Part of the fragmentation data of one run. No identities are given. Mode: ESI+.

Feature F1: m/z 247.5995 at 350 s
[87.0168,20]; [96.0243,20]; [96.0420,20]; [98.9759,49]; [105.0267,34]; [107.0855,88]; [110.9765,28]; [122.0262,19]; [123.0399,24]; [124.9940,19]; [129.0157,25]; [133.0364,18]; [133.0680,20]; [135.0815,100]; [140.9869,27]; [142.9711,17]; [155.0019,19]; [156.0482,21]; [173.0126,33]; [177.0044,20]; [191.9412,31]; [203.0226,18]; [210.2008,18]; [213.9196,31]; [220.0666,18]; [222.9248,18]; [233.0511,34]; [235.1003,18].

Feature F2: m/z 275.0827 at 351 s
[112.9864,38]; [135.0835,81]; [136.0860,38]; [140.9863,43]; [147.0379,74]; [150.9685,35]; [152.9512,72]; [168.9251,35]; [173.0131,38]; [180.9180,36]; [180.9492,100]; [188.9749,39]; [191.0131,35]; [194.9124,36]; [196.9447,36]; [198.8456,35]; [198.9832,35]; [202.9130,45]; [208.0796,36]; [211.9838,37]; [215.9293,37]; [218.9491,45]; [223.9268,40]; [228.9404,35]; [231.9343,36]; [232.9372,36]; [234.9555,75]; [241.9451,38].

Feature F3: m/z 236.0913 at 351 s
[98.9760,41]; [102.9250,39]; [110.9789,47]; [114.0339,36]; [122.0394,47]; [123.0860,43]; [135.0801,100]; [136.0837,37]; [138.0315,50]; [140.9941,35]; [152.9533,43]; [155.9211,59]; [170.0599,43]; [172.0668,49]; [173.9332,46]; [180.9314,41]; [182.9771,37]; [191.0406,43]; [191.9413,51]; [194.9347,37]; [194.9537,36]; [196.9977,37]; [198.0107,51]; [200.9213,45]; [201.9447,81]; [209.9498,47]; [212.9741,39]; [233.9512,50].

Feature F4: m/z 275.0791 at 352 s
[107.0874,37]; [129.0564,36]; [135.0842,72]; [142.0469,37]; [146.0983,43]; [152.9557,100]; [154.9410,45]; [162.9411,63]; [170.9647,37]; [170.9929,37]; [178.0661,54]; [186.9079,39]; [191.0351,51]; [203.0236,36]; [204.9354,40]; [208.0480,48]; [214.9186,87]; [221.9334,46]; [222.9337,41]; [227.8877,40]; [228.0650,40]; [230.9344,78]; [231.9404,39]; [232.9325,37]; [234.9532,45]; [236.9194,45]; [248.9541,39]; [250.9477,61].

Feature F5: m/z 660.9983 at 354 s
[122.0614,29]; [203.0605,24]; [206.1178,23]; [215.0003,29]; [249.1645,21]; [296.8799,22]; [298.8722,27]; [323.0264,21]; [357.1443,21]; [361.2840,31]; [398.8551,24]; [429.0363,23]; [438.1907,30]; [438.8366,28]; [479.1883,100]; [479.2494,24]; [480.1927,47]; [497.2033,37]; [498.1979,69]; [501.1889,22]; [509.7963,25]; [511.8969,25]; [529.7916,31]; [562.3140,26]; [562.8757,26]; [598.8110,27]; [623.0362,30]; [659.2394,23].

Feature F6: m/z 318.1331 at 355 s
[101.9501,35]; [106.0893,25]; [111.0213,29]; [135.0826,29]; [139.0083,22]; [169.0492,24]; [180.9515,56]; [194.9012,31]; [198.9551,42]; [214.9332,25]; [221.9245,43]; [224.9211,22]; [224.9440,22]; [246.8859,26]; [250.9395,28]; [256.2734,27]; [258.9406,27]; [260.8914,25]; [260.9846,23]; [265.9561,23]; [272.9174,23]; [275.9539,23]; [276.9102,25]; [277.2216,22]; [278.9016,28]; [283.8549,25]; [307.0785,27]; [316.3233,100].

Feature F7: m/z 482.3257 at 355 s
[104.1062,36]; [124.9989,44]; [183.1009,27]; [184.0765,100]; [214.9245,29]; [215.0441,31]; [216.0405,31]; [265.1324,40]; [274.8904,35]; [279.8921,44]; [292.9360,31]; [308.2898,30]; [320.9016,28]; [331.9073,33]; [337.1123,34]; [338.2790,28]; [338.8979,36]; [341.2724,34]; [343.8435,46]; [356.3474,31]; [370.8124,28]; [402.8956,30]; [415.8206,30]; [427.7387,41]; [431.1619,32]; [431.8357,34]; [443.1679,33]; [449.8360,27].

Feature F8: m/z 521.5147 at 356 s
[151.1520,40]; [184.0779,40]; [329.9016,40]; [337.2792,64]; [338.2861,41]; [340.2805,40]; [350.9319,40]; [367.9819,41]; [372.8041,42]; [394.8509,48]; [401.0203,47]; [406.9845,45]; [422.8588,41]; [424.4787,40]; [441.1870,73]; [442.4873,58]; [443.4933,55]; [451.4995,81]; [454.5081,53]; [456.8192,40]; [463.5046,41]; [478.7877,55]; [480.4930,42]; [481.2250,65]; [481.5394,42]; [498.5020,40]; [499.0045,43]; [507.4964,100].

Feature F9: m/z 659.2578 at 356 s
[137.0676,15]; [219.0286,14]; [311.9030,17]; [319.8757,21]; [343.1943,18]; [418.8658,18]; [423.1699,14]; [437.1872,16]; [438.2073,17]; [451.1751,14]; [479.1902,100]; [480.1922,33]; [480.3654,20]; [490.0359,22]; [497.2001,69]; [498.2040,47]; [499.1992,19]; [520.1974,14]; [520.6241,15]; [538.8541,17]; [543.0663,18]; [554.0059,22]; [559.2648,20]; [578.7517,17]; [579.7911,15]; [589.7242,20]; [602.7769,16]; [614.7214,17].

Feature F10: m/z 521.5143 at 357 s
[98.9819,37]; [106.0506,30]; [120.9623,45]; [133.1007,34]; [155.0143,31]; [170.9617,30]; [173.0240,30]; [196.9922,28]; [263.2405,33]; [266.0924,29]; [331.0087,31]; [337.2786,100]; [350.2766,45]; [395.9891,41]; [407.3821,28]; [410.8681,37]; [417.2492,33]; [433.4874,54]; [442.4856,33]; [448.7908,31]; [474.8114,43]; [480.4832,47]; [481.2353,85]; [482.2383,40]; [484.8100,33]; [498.5017,53]; [508.0050,50]; [519.2991,33].

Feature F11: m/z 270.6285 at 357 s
[100.0779,45]; [110.9798,45]; [118.9266,46]; [121.1046,47]; [128.9909,64]; [135.0797,55]; [136.0908,44]; [136.9324,100]; [152.9557,43]; [157.0140,45]; [164.9395,43]; [167.8275,70]; [172.9582,47]; [176.9806,60]; [178.0571,96]; [181.9474,43]; [186.9204,47]; [192.9536,44]; [193.0014,55]; [194.9080,43]; [194.9806,50]; [200.9475,50]; [212.9200,60]; [233.0541,47]; [233.9025,58]; [235.9860,49]; [264.0608,43]; [265.1291,52].

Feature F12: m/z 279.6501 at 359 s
[108.0863,21]; [112.9929,39]; [121.0280,24]; [125.0007,75]; [136.9332,26]; [139.0318,21]; [143.9947,19]; [152.0586,21]; [152.9578,21]; [158.0395,22]; [160.9890,19]; [166.0644,25]; [181.0289,36]; [183.0901,22]; [184.0766,100]; [192.1398,21]; [192.9632,32]; [201.1733,22]; [202.9491,19]; [210.9705,34]; [211.9646,19]; [218.9874,22]; [223.1050,20]; [231.9334,20]; [240.1035,59]; [243.1322,20]; [254.9942,21]; [271.9025,22].

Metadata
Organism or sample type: Homo sapiens
MS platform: maXis
This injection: extract: ethyl acetate then methanol; method: Bruker maXis qTOF, positive mode, LC-MS/MS; material: sputum; clinical group: cystic fibrosis
Title: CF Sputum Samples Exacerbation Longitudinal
